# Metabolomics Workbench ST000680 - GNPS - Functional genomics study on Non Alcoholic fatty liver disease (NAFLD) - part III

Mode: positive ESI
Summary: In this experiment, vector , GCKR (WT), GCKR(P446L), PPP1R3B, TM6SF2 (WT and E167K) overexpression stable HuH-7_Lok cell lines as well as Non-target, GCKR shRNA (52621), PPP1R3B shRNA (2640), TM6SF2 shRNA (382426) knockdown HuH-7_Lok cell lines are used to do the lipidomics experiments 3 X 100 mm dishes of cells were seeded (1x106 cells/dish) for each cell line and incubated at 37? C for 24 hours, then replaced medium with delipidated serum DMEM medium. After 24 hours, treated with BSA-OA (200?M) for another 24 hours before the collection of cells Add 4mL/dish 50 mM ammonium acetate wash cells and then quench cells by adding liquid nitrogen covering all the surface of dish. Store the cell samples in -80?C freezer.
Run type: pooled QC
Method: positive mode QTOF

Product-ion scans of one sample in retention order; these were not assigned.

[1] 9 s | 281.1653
151.0284 (1.00)
150.0266 (0.77)
149.0230 (0.57)
281.1638 (0.35)
207.0920 (0.22)
206.0887 (0.09)
205.0855 (0.05)
121.0301 (0.04)
122.0324 (0.03)
123.0341 (0.03)

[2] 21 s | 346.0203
302.0200 (1.00)
284.0116 (0.65)
214.0442 (0.41)
115.1199 (0.26)
258.0295 (0.23)
328.9932 (0.22)
242.0011 (0.21)
196.0336 (0.20)
285.9900 (0.15)
194.0175 (0.13)
240.0229 (0.13)
256.0160 (0.13)
327.9983 (0.12)
212.0273 (0.11)

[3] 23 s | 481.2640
136.9398 (1.00)
316.9200 (0.90)
300.9459 (0.77)
218.9423 (0.76)
234.9150 (0.23)
382.9485 (0.18)
398.9241 (0.14)
284.9709 (0.07)
202.9683 (0.07)
317.1142 (0.03)
112.8955 (0.02)
284.8043 (0.02)

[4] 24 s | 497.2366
497.2351 (1.00)
316.9200 (0.32)
136.9397 (0.28)
218.9422 (0.20)
234.9165 (0.14)
398.9226 (0.12)
300.9459 (0.09)
332.8919 (0.07)
414.8975 (0.02)
495.6530 (0.01)

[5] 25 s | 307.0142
307.0146 (1.00)
166.9505 (0.04)
112.8953 (0.02)
208.9988 (0.02)
225.0863 (0.02)
136.9385 (0.02)
209.0617 (0.01)
167.0841 (0.01)
150.9741 (0.01)
208.9592 (0.01)
208.0195 (0.01)
225.0493 (0.01)
114.8957 (0.01)
202.0790 (0.01)

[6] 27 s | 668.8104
668.8074 (1.00)
570.8345 (0.70)
292.8766 (0.67)
472.8521 (0.38)
316.9233 (0.25)
112.8963 (0.16)
136.9386 (0.14)
234.9156 (0.13)
472.8780 (0.12)
390.8491 (0.11)
218.9410 (0.11)
307.0133 (0.10)
332.8907 (0.10)
308.8411 (0.10)

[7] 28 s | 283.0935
283.0974 (1.00)
265.1776 (0.07)
223.1008 (0.05)
114.9599 (0.04)
213.1313 (0.04)
119.0518 (0.03)
248.1426 (0.03)
181.0870 (0.03)
209.0609 (0.03)
136.0804 (0.03)
266.1476 (0.03)
265.1455 (0.03)
139.0752 (0.03)
91.0570 (0.02)

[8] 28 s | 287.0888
287.0884 (1.00)
210.1185 (0.14)
136.9396 (0.12)
252.1310 (0.09)
204.9699 (0.06)
122.9250 (0.05)
218.9465 (0.05)
203.1368 (0.05)
112.8975 (0.04)
227.0543 (0.04)
195.0974 (0.03)
255.1095 (0.03)
114.8950 (0.03)
242.9607 (0.03)

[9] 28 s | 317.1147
317.1143 (1.00)
136.9395 (0.47)
218.9424 (0.27)
234.9170 (0.10)
299.1409 (0.01)

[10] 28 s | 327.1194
327.1185 (1.00)
309.1998 (0.04)
250.9951 (0.03)
245.1135 (0.03)
291.1851 (0.02)
229.1409 (0.02)
59.0636 (0.02)
98.9851 (0.02)
310.2296 (0.02)
153.0278 (0.01)
229.0886 (0.01)
136.9448 (0.01)
152.0670 (0.01)
197.0634 (0.01)

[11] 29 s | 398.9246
317.1152 (1.00)
136.9395 (0.35)
398.9236 (0.31)
300.9482 (0.27)
218.9443 (0.25)
316.9198 (0.16)
234.9161 (0.06)
301.0912 (0.06)
338.9656 (0.05)
301.1362 (0.04)
301.1069 (0.03)
317.0504 (0.03)
279.0544 (0.02)
114.8955 (0.02)

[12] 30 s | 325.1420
325.1391 (1.00)
308.1431 (0.04)
307.2267 (0.04)
308.2204 (0.03)
160.8990 (0.03)
195.1049 (0.03)
208.1664 (0.02)
88.1124 (0.02)
238.1170 (0.02)
242.0493 (0.02)
289.2091 (0.02)
191.0741 (0.02)
159.0874 (0.02)
135.0815 (0.02)

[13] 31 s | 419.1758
119.0493 (1.00)
401.1607 (0.97)
336.9052 (0.70)
359.0896 (0.54)
402.2479 (0.52)
402.2795 (0.42)
337.1408 (0.40)
319.1101 (0.36)
283.1255 (0.30)
383.1606 (0.30)
321.0984 (0.29)
149.0229 (0.22)
265.1064 (0.21)
359.1807 (0.19)

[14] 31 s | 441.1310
441.1320 (1.00)
283.0473 (0.03)
277.0712 (0.02)
343.1154 (0.02)
277.0863 (0.01)
343.1356 (0.01)
381.1275 (0.01)
359.1780 (0.01)
285.1001 (0.01)
267.0958 (0.01)
343.1663 (0.01)
380.9773 (0.01)
359.1473 (0.01)
165.0966 (0.01)

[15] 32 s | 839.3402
453.1665 (1.00)
425.1353 (0.44)
839.3387 (0.16)

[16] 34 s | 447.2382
430.2992 (1.00)
133.0649 (0.99)
411.2859 (0.90)
416.2005 (0.79)
412.3010 (0.73)
429.1905 (0.70)
416.2166 (0.68)
297.1330 (0.68)
429.3290 (0.64)
430.1871 (0.63)
388.1750 (0.55)
59.0634 (0.53)
346.0150 (0.45)
279.1280 (0.40)

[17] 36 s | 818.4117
415.2120 (1.00)
432.2390 (0.57)
818.4100 (0.36)
387.1800 (0.25)
404.2053 (0.19)
119.0860 (0.09)
281.1381 (0.05)
135.0812 (0.03)
267.1230 (0.02)

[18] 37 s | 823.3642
437.1940 (1.00)
823.3684 (0.39)
409.1664 (0.29)
453.1623 (0.09)

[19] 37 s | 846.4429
415.2111 (1.00)
432.2379 (0.49)
846.4416 (0.21)
119.0861 (0.12)
281.1385 (0.09)
135.0806 (0.04)
397.2018 (0.03)
295.1169 (0.03)

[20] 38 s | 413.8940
88.1141 (1.00)
119.0809 (0.42)
379.2709 (0.38)
379.2902 (0.38)
119.0886 (0.21)

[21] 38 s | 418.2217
418.2207 (1.00)
120.0877 (0.37)
119.0846 (0.34)
121.0912 (0.13)
136.0827 (0.04)
401.2584 (0.03)
284.1435 (0.03)
401.2857 (0.03)
365.3030 (0.03)
119.0507 (0.02)
383.2773 (0.02)
283.1501 (0.02)
135.0761 (0.02)
241.1691 (0.02)

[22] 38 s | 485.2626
485.2635 (1.00)
71.0615 (0.29)
450.3179 (0.03)
283.1786 (0.02)
483.7191 (0.02)
284.1853 (0.02)
450.3539 (0.01)
425.1265 (0.01)
69.0499 (0.01)
468.3488 (0.01)
467.3749 (0.01)
441.3447 (0.01)
279.2343 (0.01)
468.3748 (0.01)

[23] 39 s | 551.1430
453.1677 (1.00)
551.1385 (0.21)

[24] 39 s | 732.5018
318.2992 (1.00)
454.1711 (0.16)
732.5087 (0.11)
453.1672 (0.10)

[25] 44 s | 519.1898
437.1922 (1.00)
519.1923 (0.22)
459.1748 (0.11)
416.2146 (0.05)
502.2998 (0.03)

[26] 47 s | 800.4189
415.2090 (1.00)
800.4142 (0.46)
369.1829 (0.44)
432.2392 (0.39)
386.2075 (0.27)
119.0848 (0.10)
313.1215 (0.09)
281.1343 (0.05)
135.0787 (0.03)

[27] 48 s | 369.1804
313.1199 (1.00)
369.1842 (0.95)
257.0606 (0.14)
83.0489 (0.09)
175.0143 (0.07)
227.0444 (0.03)
352.2825 (0.03)
309.1720 (0.02)

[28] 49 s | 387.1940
387.1939 (1.00)
331.1309 (0.76)
370.1871 (0.31)
175.0154 (0.23)
314.1223 (0.21)
275.0683 (0.08)
313.1194 (0.07)
231.0778 (0.03)
83.0507 (0.03)
227.0495 (0.02)
258.0598 (0.02)

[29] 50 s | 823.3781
437.1935 (1.00)
823.3785 (0.63)
409.1742 (0.22)
453.1686 (0.03)
455.1672 (0.03)

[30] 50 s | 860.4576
429.2263 (1.00)
446.2522 (0.72)
415.2145 (0.25)
432.2425 (0.08)
119.0847 (0.06)
133.1006 (0.04)
446.3138 (0.03)
454.1834 (0.03)
474.2531 (0.03)
281.1436 (0.02)
437.2017 (0.02)
473.2659 (0.02)

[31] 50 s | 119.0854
119.0868 (1.00)
91.0555 (0.29)
77.0399 (0.18)
60.0491 (0.14)
117.0720 (0.12)
104.0605 (0.10)
115.0513 (0.10)
103.0556 (0.09)
65.0390 (0.08)
51.0260 (0.07)
78.0499 (0.07)
59.0516 (0.03)
102.0932 (0.03)
79.0584 (0.02)

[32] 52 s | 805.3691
437.1920 (1.00)
805.3700 (0.42)
391.1802 (0.12)

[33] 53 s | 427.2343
427.2339 (1.00)
59.0631 (0.15)
410.3217 (0.04)
119.0851 (0.02)
392.2864 (0.02)
391.3158 (0.02)
159.0705 (0.01)
373.3154 (0.01)
367.2129 (0.01)
344.9814 (0.01)

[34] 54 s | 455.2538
455.2537 (1.00)
59.0631 (0.22)
420.3244 (0.02)
453.7207 (0.01)
438.3266 (0.01)

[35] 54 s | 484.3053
484.3046 (1.00)
88.1131 (0.28)
431.3523 (0.20)
449.3615 (0.18)
467.3714 (0.14)
403.3599 (0.09)
413.3411 (0.08)
389.3481 (0.02)
331.2631 (0.01)
349.2785 (0.01)
88.0789 (0.01)
291.2279 (0.01)
389.3253 (0.01)
277.2173 (0.01)

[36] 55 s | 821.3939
437.1935 (1.00)
407.1823 (0.82)
821.3857 (0.62)
453.1660 (0.20)
479.2395 (0.08)

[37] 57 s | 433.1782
416.2155 (1.00)
119.0857 (0.25)
120.0895 (0.14)
282.1412 (0.14)
135.0803 (0.11)
281.1400 (0.09)
133.0648 (0.07)
136.0836 (0.06)
433.1746 (0.04)
134.0674 (0.04)
415.2160 (0.03)
107.0853 (0.02)

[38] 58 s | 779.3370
437.1928 (1.00)
365.1365 (0.69)
779.3394 (0.41)
381.1104 (0.07)
274.2737 (0.05)
275.2764 (0.04)
435.1577 (0.02)

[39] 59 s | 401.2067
401.2077 (1.00)
59.0631 (0.44)
88.1127 (0.16)
89.1155 (0.05)
383.3309 (0.04)
234.1210 (0.03)
233.1190 (0.03)
345.1338 (0.02)
133.0682 (0.02)
348.3015 (0.02)
188.1112 (0.02)
237.1576 (0.02)
384.2116 (0.01)
383.2959 (0.01)

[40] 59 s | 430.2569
430.2543 (1.00)
88.1133 (0.76)
133.0634 (0.18)
413.1945 (0.15)
251.1266 (0.15)
279.1234 (0.09)
115.0750 (0.09)
413.2191 (0.06)
395.3271 (0.05)
133.0987 (0.05)
381.2946 (0.04)
349.2383 (0.04)
395.1924 (0.04)
119.0867 (0.04)

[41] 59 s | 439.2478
439.2505 (1.00)
119.0846 (0.89)
261.1121 (0.69)
133.0643 (0.18)
421.3313 (0.15)
403.3277 (0.12)
277.1020 (0.09)
305.1784 (0.09)
407.2583 (0.08)
111.0440 (0.07)
319.1632 (0.05)
83.0477 (0.05)
263.1385 (0.05)
385.3055 (0.05)

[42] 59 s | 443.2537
443.2561 (1.00)
59.0628 (0.26)
389.3437 (0.14)
407.3506 (0.08)
425.3579 (0.05)
119.0869 (0.04)
371.3246 (0.03)
339.0288 (0.03)
305.2347 (0.03)
147.1143 (0.02)
323.2079 (0.02)
339.1367 (0.01)
291.1182 (0.01)
425.3233 (0.01)

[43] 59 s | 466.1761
449.1519 (1.00)
393.0861 (0.81)
466.1745 (0.37)
337.0287 (0.36)
449.2158 (0.09)
448.3501 (0.07)
431.3263 (0.06)
449.3466 (0.05)
315.2405 (0.04)
430.3406 (0.04)
449.3953 (0.02)
431.3671 (0.02)
321.1621 (0.02)
319.2275 (0.02)

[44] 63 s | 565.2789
506.2323 (1.00)
505.3214 (0.74)
548.2596 (0.30)
505.2184 (0.22)
509.2053 (0.15)
548.2826 (0.14)
59.0640 (0.11)
505.2645 (0.10)
521.0732 (0.10)
104.1076 (0.09)
335.1175 (0.09)
394.0885 (0.08)
483.1935 (0.06)
146.9819 (0.05)

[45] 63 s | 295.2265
278.2378 (1.00)
267.2390 (0.72)
109.1050 (0.59)
162.1013 (0.56)
57.0720 (0.50)
278.2553 (0.47)
277.2196 (0.42)
263.2011 (0.41)
161.0976 (0.36)
123.0820 (0.35)
149.0227 (0.31)
222.1189 (0.28)
123.1258 (0.28)
127.1113 (0.21)

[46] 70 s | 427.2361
427.2308 (1.00)
59.0627 (0.26)
409.3113 (0.05)
367.2179 (0.05)
159.0641 (0.04)
119.0854 (0.03)
369.2764 (0.02)
115.0899 (0.02)
85.0313 (0.02)
89.1145 (0.01)

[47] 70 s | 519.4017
184.0743 (1.00)
437.1942 (0.39)
416.2116 (0.29)
501.3018 (0.29)
501.3184 (0.24)
104.1070 (0.19)
501.3828 (0.16)
428.2268 (0.14)
502.2807 (0.13)
465.3575 (0.13)
501.4033 (0.10)
185.0768 (0.10)
483.3945 (0.10)
459.2577 (0.10)

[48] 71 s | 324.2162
324.2128 (1.00)
149.0244 (0.40)
279.1571 (0.36)
205.0833 (0.19)
307.2272 (0.08)
289.2047 (0.06)
279.0872 (0.06)
233.1593 (0.05)
307.2134 (0.05)
125.0621 (0.03)
223.1126 (0.03)
111.0806 (0.02)
306.2543 (0.02)
165.1370 (0.01)

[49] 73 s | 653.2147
653.2151 (1.00)
59.0639 (0.05)
593.2923 (0.02)
521.3389 (0.02)
568.3284 (0.02)
636.2675 (0.01)
615.1591 (0.01)
483.2503 (0.01)
375.2278 (0.01)
184.0676 (0.01)
542.3353 (0.01)
59.0743 (0.01)
184.0865 (0.01)
593.3151 (0.01)

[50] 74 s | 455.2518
455.2555 (1.00)
59.0629 (0.34)
419.3558 (0.09)
401.3500 (0.06)
391.3695 (0.05)
437.3491 (0.05)
119.0879 (0.04)
119.0821 (0.03)
395.3339 (0.03)
396.1570 (0.02)
391.3447 (0.02)
337.2047 (0.02)
187.1081 (0.02)
319.2581 (0.02)

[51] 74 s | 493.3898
475.3736 (1.00)
457.3738 (0.59)
184.0734 (0.38)
343.2588 (0.37)
439.3378 (0.28)
433.1682 (0.25)
475.4034 (0.23)
429.3661 (0.22)
411.3448 (0.21)
375.8356 (0.15)
476.3016 (0.14)
159.1123 (0.13)
215.1411 (0.12)
457.3558 (0.11)

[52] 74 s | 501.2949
501.2966 (1.00)
59.0627 (0.18)
483.3899 (0.05)
419.1821 (0.03)
499.6880 (0.01)
442.2514 (0.01)
484.2345 (0.01)
466.3676 (0.01)

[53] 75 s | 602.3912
544.3401 (1.00)
602.3936 (0.18)
184.0717 (0.10)
526.3297 (0.05)

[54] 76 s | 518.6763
184.0715 (1.00)
500.3286 (0.88)
483.3743 (0.54)
500.3673 (0.44)
415.2182 (0.40)
483.3148 (0.36)
459.2326 (0.35)
104.1066 (0.33)
455.1729 (0.28)
119.0838 (0.25)
458.2199 (0.21)
455.2036 (0.21)
421.3681 (0.20)
469.2543 (0.14)

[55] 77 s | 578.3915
520.3394 (1.00)
578.3942 (0.18)
184.0728 (0.12)
502.3284 (0.06)
104.1069 (0.02)

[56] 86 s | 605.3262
605.3207 (1.00)
547.3584 (0.36)
520.3386 (0.06)
184.0754 (0.05)
546.3613 (0.05)
59.0628 (0.04)
545.3057 (0.02)
317.1848 (0.01)
545.1874 (0.01)
529.3578 (0.01)
377.1309 (0.01)
327.2159 (0.01)
104.1079 (0.01)
545.3433 (0.01)

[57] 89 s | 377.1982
317.1774 (1.00)
256.9598 (0.20)
318.1792 (0.10)
261.0454 (0.07)
159.1203 (0.06)
214.9494 (0.06)
359.2878 (0.03)
328.2629 (0.02)
277.1125 (0.02)

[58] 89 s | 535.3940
476.2250 (1.00)
535.3991 (0.85)
475.2209 (0.22)
339.2463 (0.17)
104.1072 (0.12)
162.9529 (0.11)
475.1657 (0.09)
518.2574 (0.06)
518.3954 (0.06)
517.3811 (0.06)
499.3654 (0.05)
301.1365 (0.04)

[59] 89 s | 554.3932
496.3383 (1.00)
184.0723 (0.20)
554.3919 (0.17)
478.3251 (0.06)

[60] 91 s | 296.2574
149.0227 (1.00)
279.1599 (0.20)
205.0863 (0.16)
296.2559 (0.05)
121.0292 (0.03)
